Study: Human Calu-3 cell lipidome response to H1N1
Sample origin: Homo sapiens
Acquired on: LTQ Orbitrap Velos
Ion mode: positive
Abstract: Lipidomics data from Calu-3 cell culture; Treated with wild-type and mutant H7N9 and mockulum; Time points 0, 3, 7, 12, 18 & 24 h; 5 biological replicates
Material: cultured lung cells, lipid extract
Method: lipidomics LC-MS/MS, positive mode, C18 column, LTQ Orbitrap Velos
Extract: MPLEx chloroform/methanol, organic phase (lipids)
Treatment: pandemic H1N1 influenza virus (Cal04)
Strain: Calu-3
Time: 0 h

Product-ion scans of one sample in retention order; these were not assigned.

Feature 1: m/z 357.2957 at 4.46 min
strong (>30%): 115.037 267.964 316.854
medium (5-30%): 128.952 198.049 227.922 287.003 298.843 326.848
weak (<5%): 263.062 317.853

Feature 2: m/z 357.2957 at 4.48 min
strong (>30%): 114.916 245.146
medium (5-30%): 113.140 133.041 227.093 257.158 296.974 339.116 340.121 348.803
weak (<5%): 312.745

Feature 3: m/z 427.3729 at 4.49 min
strong (>30%): 101.058 111.043 129.053
medium (5-30%): 136.059 147.063 269.208

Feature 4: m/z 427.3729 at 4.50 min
strong (>30%): 269.135
medium (5-30%): 128.973 287.172 410.183

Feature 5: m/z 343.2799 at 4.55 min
strong (>30%): 118.981 231.149 240.214 243.144 255.176 325.115 327.088
medium (5-30%): 203.024 283.047 297.180 299.146 299.895 311.324 326.267

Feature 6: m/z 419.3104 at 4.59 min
strong (>30%): 127.065 275.070 293.284
medium (5-30%): 149.061 360.074 401.194 402.174
weak (<5%): 383.708

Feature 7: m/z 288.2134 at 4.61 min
strong (>30%): 230.103
medium (5-30%): 85.054 86.045 229.092 271.218
weak (<5%): 228.221 247.926

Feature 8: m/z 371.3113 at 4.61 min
strong (>30%): 111.043 129.053
medium (5-30%): 101.058 138.990 147.063 195.033 268.260 285.006 355.066 361.955
weak (<5%): 133.084 239.022 329.075 343.946

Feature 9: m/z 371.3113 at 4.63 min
strong (>30%): 259.138
medium (5-30%): 129.000 147.002 241.135 353.167 355.061

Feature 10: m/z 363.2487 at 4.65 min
strong (>30%): 247.154
medium (5-30%): 99.127 148.965 265.182 305.077 345.085 345.975
weak (<5%): 299.148

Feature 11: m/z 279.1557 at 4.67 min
strong (>30%): 205.000
medium (5-30%): 148.923 167.056 233.034 243.232 261.152
weak (<5%): 219.065 223.228

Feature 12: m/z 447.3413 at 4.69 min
strong (>30%): 141.012 289.190 307.186 429.335 431.069
medium (5-30%): 99.056 333.118 361.954 372.824 386.953 389.229 402.941 420.032 430.391

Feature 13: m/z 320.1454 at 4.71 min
strong (>30%): 124.074 133.063 179.068 250.151 292.150
medium (5-30%): 105.069 114.090 127.085 142.084 152.105 320.145

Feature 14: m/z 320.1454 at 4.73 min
strong (>30%): 179.036 250.128 292.161
medium (5-30%): 133.011 238.137
weak (<5%): 303.239

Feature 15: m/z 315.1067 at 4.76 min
strong (>30%): 117.055 187.106 297.202 298.273
medium (5-30%): 193.007 213.142 241.198 242.993 255.070 268.330 272.116 273.169 274.068 283.195

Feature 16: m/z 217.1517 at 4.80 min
strong (>30%): 142.130 175.959 185.167 199.169
medium (5-30%): 85.040 99.093 103.124 111.141 117.133 155.044 168.146 173.122 175.206 200.073

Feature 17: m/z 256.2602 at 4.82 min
strong (>30%): 159.030 238.256 239.225
medium (5-30%): 197.066 213.835 214.982 215.980 220.184
weak (<5%): 159.976 203.111 225.057

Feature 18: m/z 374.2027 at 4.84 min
strong (>30%): 304.130 356.217
medium (5-30%): 286.167 357.183

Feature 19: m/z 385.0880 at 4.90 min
strong (>30%): 255.128 367.139
medium (5-30%): 241.207 253.182 269.144 283.147 311.185 324.902 327.222 339.159 340.942 343.082 368.199 376.856

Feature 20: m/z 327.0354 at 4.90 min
strong (>30%): 327.035
medium (5-30%): 98.983 174.989
weak (<5%): 117.008 133.003 165.029 212.967 233.032 280.806 318.850

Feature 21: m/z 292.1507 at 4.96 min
strong (>30%): 124.054 274.229
medium (5-30%): 247.243 250.197 257.225 260.279 261.072 264.071 275.068
weak (<5%): 251.071 256.249

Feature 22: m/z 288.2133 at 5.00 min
strong (>30%): 106.085 288.213
medium (5-30%): 178.068 227.197 229.140
weak (<5%): 127.110 144.100 177.065 270.109 270.239

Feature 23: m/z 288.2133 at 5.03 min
strong (>30%): 106.038 227.204 229.097 270.218
medium (5-30%): 85.046 88.095 178.036 208.172 228.225 250.150 271.205
weak (<5%): 288.216

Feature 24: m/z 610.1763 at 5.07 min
strong (>30%): 355.065
medium (5-30%): 149.043 221.081 239.091 281.047 285.005 299.057 400.978 415.030
weak (<5%): 266.995 418.992

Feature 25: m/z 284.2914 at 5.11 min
strong (>30%): 266.145 267.097
medium (5-30%): 108.130 202.969 210.189 224.021 228.058 238.138 239.124 248.135 267.729
weak (<5%): 209.108 242.861

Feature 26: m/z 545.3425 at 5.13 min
strong (>30%): 484.741 485.788 527.047 528.190
medium (5-30%): 425.148 455.334 457.154 460.152 461.145 501.563 510.062 513.344 533.970 536.922

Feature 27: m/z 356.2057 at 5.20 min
strong (>30%): 250.151 286.128 316.854 356.205
medium (5-30%): 267.964 274.128 326.849
weak (<5%): 286.007

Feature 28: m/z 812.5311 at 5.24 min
strong (>30%): 207.974 605.639 627.610 725.554
medium (5-30%): 587.182 628.515 645.658 669.310 714.620 728.322 794.060 804.054
weak (<5%): 514.967

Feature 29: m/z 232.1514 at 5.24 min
strong (>30%): 129.068 145.063 157.099 173.094 174.125
medium (5-30%): 106.085 109.003 112.111 143.104 171.135 193.020 200.031 214.119 215.114

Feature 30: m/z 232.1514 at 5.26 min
strong (>30%): 107.124 171.148 197.125 214.185 215.089
medium (5-30%): 106.119 112.110 147.947 156.013 157.012 162.972 170.218 174.189 215.818

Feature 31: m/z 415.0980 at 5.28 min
strong (>30%): 354.942 379.146 397.193
medium (5-30%): 211.146 289.231 299.190 315.165 325.257 329.962 352.203 356.070 374.011 383.260 398.126

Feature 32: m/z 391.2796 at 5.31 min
strong (>30%): 148.992 279.109
medium (5-30%): 113.105 167.007 261.021

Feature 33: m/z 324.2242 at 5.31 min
strong (>30%): 113.070 142.096 186.085 210.157 212.173 254.147 324.226
medium (5-30%): 99.079 130.096 193.131 195.146 256.163 306.249
weak (<5%): 168.075

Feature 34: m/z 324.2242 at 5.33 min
strong (>30%): 212.057 254.136
medium (5-30%): 186.129 210.210 256.164 306.248
weak (<5%): 142.067 280.152

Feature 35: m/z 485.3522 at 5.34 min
strong (>30%): 485.352
medium (5-30%): 102.090 302.192
weak (<5%): 123.115 128.105 184.167 424.300

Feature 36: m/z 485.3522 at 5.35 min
strong (>30%): 302.216
medium (5-30%): 102.132 184.180 303.247 424.430 427.259 440.890 467.349 468.256 476.684
weak (<5%): 411.237 429.155 449.186 450.312

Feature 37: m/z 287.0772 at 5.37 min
strong (>30%): 171.170 177.027 269.157
medium (5-30%): 192.996 225.010 227.130 231.016 255.064 258.134 270.092
weak (<5%): 181.098 186.966 245.101 287.076

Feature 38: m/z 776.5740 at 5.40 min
strong (>30%): 591.679
medium (5-30%): 678.698 720.342 733.536 743.353 758.335 760.337
weak (<5%): 477.429 577.787 676.356 691.513

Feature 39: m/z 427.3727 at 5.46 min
strong (>30%): 101.058 111.043 129.053
medium (5-30%): 147.063 164.919 269.208

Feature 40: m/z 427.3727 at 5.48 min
strong (>30%): 269.121
medium (5-30%): 128.959 287.145

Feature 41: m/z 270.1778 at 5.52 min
strong (>30%): 200.100 229.921
medium (5-30%): 156.075 171.074 239.916 270.179
weak (<5%): 168.074

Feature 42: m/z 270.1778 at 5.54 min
strong (>30%): 187.998 200.009
medium (5-30%): 252.127 253.063

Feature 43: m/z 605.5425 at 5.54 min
strong (>30%): 95.084 109.100 605.541
medium (5-30%): 97.100 107.084 111.115 121.099 123.115 135.115 149.131 151.146 247.238 265.249 267.264

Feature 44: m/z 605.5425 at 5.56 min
strong (>30%): 265.314 546.110 547.402 561.511 587.354 588.284
medium (5-30%): 267.265 346.103 470.461 521.068 545.167 571.151 574.345 597.310

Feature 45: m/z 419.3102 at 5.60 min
strong (>30%): 127.068 275.143 293.157 401.101
medium (5-30%): 149.030 334.977 356.144 358.971 361.128 374.884 375.980 383.320 387.162 402.237

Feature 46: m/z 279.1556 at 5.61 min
strong (>30%): 95.084 109.100 120.964 149.021 261.088
medium (5-30%): 105.032 123.078 133.026 135.114 159.040 201.044 233.091 255.909 261.216

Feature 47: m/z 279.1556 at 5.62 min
strong (>30%): 205.004 261.172
medium (5-30%): 137.088 149.034 167.102 217.137 219.023 223.167 233.112 237.950 243.198 251.255
weak (<5%): 262.075

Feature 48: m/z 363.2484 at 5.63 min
strong (>30%): 149.021 307.096 363.244
medium (5-30%): 141.129 142.120 271.937 308.101 314.142 322.849 345.835

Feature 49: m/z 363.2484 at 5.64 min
strong (>30%): 247.064
medium (5-30%): 99.091 149.035 265.150 302.979 345.257 346.174
weak (<5%): 327.176

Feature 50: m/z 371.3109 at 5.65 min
strong (>30%): 101.058 111.043 129.053 195.033 268.260
medium (5-30%): 116.967 128.952 133.084 138.991 147.063 285.006 355.062 361.957
weak (<5%): 245.079

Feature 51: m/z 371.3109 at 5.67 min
strong (>30%): 259.167 355.089
medium (5-30%): 128.993 147.096 241.081 268.246 313.252 353.223
weak (<5%): 354.149

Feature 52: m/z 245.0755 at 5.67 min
strong (>30%): 184.167 217.038 245.077
medium (5-30%): 97.099 125.094 128.952 161.092 199.111 201.044 227.139
weak (<5%): 106.948 166.078

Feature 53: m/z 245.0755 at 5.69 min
strong (>30%): 184.063 187.232 213.262 215.158 227.176
medium (5-30%): 115.055 133.095 156.118 159.963 174.227 201.195 204.098 217.169 228.237

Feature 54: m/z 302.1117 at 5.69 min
strong (>30%): 135.078 243.155
medium (5-30%): 113.121 116.865 123.031 147.964 209.198 229.920 231.915 241.233 242.941 268.800 270.062

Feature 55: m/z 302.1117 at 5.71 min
strong (>30%): 243.135 285.251
medium (5-30%): 157.121 240.258 241.275 241.977 244.283 246.139 257.205 258.258 260.170 261.216 267.277 274.088

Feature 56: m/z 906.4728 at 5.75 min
strong (>30%): 743.488
medium (5-30%): 355.143 671.384 689.514 707.509 725.472 888.638
weak (<5%): 341.086

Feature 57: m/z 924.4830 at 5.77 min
strong (>30%): 837.599 840.025 906.431
medium (5-30%): 323.338 426.422 442.007 583.501 669.403 725.430 739.605 834.624 836.540 889.276 907.606

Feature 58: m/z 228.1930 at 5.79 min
strong (>30%): 193.103 211.111
medium (5-30%): 175.174 210.184

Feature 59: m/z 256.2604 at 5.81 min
strong (>30%): 238.144 239.157
medium (5-30%): 116.995 139.111 196.132 210.155 211.840 215.014 220.111 224.137
weak (<5%): 206.100

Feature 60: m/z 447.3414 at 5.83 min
strong (>30%): 141.050 289.119 429.214 431.123
medium (5-30%): 166.970 273.169 307.147 387.039 389.255 402.869 411.109 412.328 430.181 438.677

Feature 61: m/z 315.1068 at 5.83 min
strong (>30%): 117.068 187.109
medium (5-30%): 90.019 91.053 147.079 179.116 187.073 208.998 212.197 254.206 257.885 261.176 269.185 274.963

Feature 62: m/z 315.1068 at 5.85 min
strong (>30%): 187.105 241.210 254.940 297.223 298.102
medium (5-30%): 212.236 215.195 227.130 243.198 269.147 270.997 273.251 279.138 287.185

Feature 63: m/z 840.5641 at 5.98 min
strong (>30%): 655.629
medium (5-30%): 207.957 633.681 656.555 742.665 753.654 755.806 782.135 805.735 822.899
weak (<5%): 831.479

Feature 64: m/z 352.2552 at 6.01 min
strong (>30%): 200.100 282.177
medium (5-30%): 195.146 250.152 352.256
weak (<5%): 168.074

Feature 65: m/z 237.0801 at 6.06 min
strong (>30%): 116.966 195.033
medium (5-30%): 134.977
weak (<5%): 227.922 237.078

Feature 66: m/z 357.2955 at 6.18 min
strong (>30%): 316.853
medium (5-30%): 115.037 227.043 227.922 243.053 244.057 267.964 287.003 326.848
weak (<5%): 237.917

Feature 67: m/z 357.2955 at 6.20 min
strong (>30%): 114.961 245.119
medium (5-30%): 113.121 132.956 227.050 244.088 297.081 339.135 340.193 341.092
weak (<5%): 246.262 287.157 299.126

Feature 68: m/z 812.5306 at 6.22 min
strong (>30%): 207.977 605.564 627.563 714.638 725.606
medium (5-30%): 454.359 548.362 628.428 645.527 709.238 767.470 790.270 794.360 795.484

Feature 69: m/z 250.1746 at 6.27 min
strong (>30%): 250.174
medium (5-30%): 227.922 241.984
weak (<5%): 95.048 138.991 152.104 153.068 164.918 175.013 223.974 232.072 232.164 233.032 237.918

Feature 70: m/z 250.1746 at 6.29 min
strong (>30%): 175.129 232.108 233.124
medium (5-30%): 132.173 151.054 162.104 170.168 176.202 177.209 178.193 189.180 206.207 208.922 209.914

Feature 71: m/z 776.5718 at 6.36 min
strong (>30%): 591.676
medium (5-30%): 716.296 723.295 733.307 758.602
weak (<5%): 479.840 635.672 719.712

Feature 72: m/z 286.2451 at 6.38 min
strong (>30%): 177.065
medium (5-30%): 97.004
weak (<5%): 152.105

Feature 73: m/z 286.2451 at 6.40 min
strong (>30%): 268.263 269.237
medium (5-30%): 122.053 174.088 177.028 178.025 209.024 223.116 228.960 229.939 240.259 244.097
weak (<5%): 208.261 227.184

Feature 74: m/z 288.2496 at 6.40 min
strong (>30%): 106.085 227.197
medium (5-30%): 178.068 288.249
weak (<5%): 177.065 270.238

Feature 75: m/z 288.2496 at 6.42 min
strong (>30%): 106.037 227.166
medium (5-30%): 88.067 177.990 226.183 270.210 271.077
weak (<5%): 230.234

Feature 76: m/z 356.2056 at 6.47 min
strong (>30%): 152.105 250.151 286.128
medium (5-30%): 127.085 154.095 168.074 204.050 206.162 238.151 316.854 356.208
weak (<5%): 267.964

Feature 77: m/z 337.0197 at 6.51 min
strong (>30%): 319.185
medium (5-30%): 162.951 203.144 227.101 239.010 239.937 254.982 261.315 277.100 279.108 294.967 301.304 305.145 320.309

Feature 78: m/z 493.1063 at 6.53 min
strong (>30%): 433.155 435.260 448.677 475.327
medium (5-30%): 403.296 408.262 431.759 450.387 461.349 466.454 473.686 476.189 477.063 485.142

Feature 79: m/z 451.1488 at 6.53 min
strong (>30%): 331.126 387.187 395.093 433.148 451.155
medium (5-30%): 165.029 338.021 339.027 369.176 377.086 394.085
weak (<5%): 231.075 411.781

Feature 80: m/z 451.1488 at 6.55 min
strong (>30%): 395.098
medium (5-30%): 387.173 393.081 394.068 433.120

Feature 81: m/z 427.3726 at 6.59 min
strong (>30%): 101.058 111.043 129.053
weak (<5%): 147.064 269.208

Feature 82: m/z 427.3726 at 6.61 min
strong (>30%): 269.175
medium (5-30%): 128.995 287.184
weak (<5%): 409.165

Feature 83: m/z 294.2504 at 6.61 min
strong (>30%): 154.095 195.146 224.173 294.250
medium (5-30%): 142.095 277.074

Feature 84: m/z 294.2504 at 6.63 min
strong (>30%): 224.166
medium (5-30%): 154.052 195.176 276.104 277.240

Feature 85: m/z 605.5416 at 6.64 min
strong (>30%): 95.084 109.100 605.542
medium (5-30%): 97.100 111.115 121.099 123.115 135.115 137.130 149.130 151.146 247.238 265.249 267.265

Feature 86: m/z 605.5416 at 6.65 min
strong (>30%): 265.290 486.131 547.259 561.243 587.285 588.285
medium (5-30%): 247.200 267.211 393.927 399.241 520.378 531.541 550.085 570.952

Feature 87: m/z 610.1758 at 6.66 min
strong (>30%): 149.043 221.081 281.047 285.006 299.058 355.065
medium (5-30%): 147.063 225.041 239.091 266.995 268.974 344.973 400.979 418.990

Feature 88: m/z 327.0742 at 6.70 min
strong (>30%): 250.997
medium (5-30%): 175.062 253.233 283.205 309.176

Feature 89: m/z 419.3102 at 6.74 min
strong (>30%): 127.019 275.038 293.146 401.214
medium (5-30%): 148.964 273.837 359.037 361.286 374.702 376.026 382.863 392.037 402.183
weak (<5%): 359.894

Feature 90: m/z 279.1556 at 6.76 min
strong (>30%): 204.956 261.242
medium (5-30%): 149.007 167.037 187.072 219.056 221.189 223.139 243.216 247.229
weak (<5%): 237.070

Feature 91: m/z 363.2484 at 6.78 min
strong (>30%): 247.126
medium (5-30%): 99.066 148.895 265.061 302.998 345.258
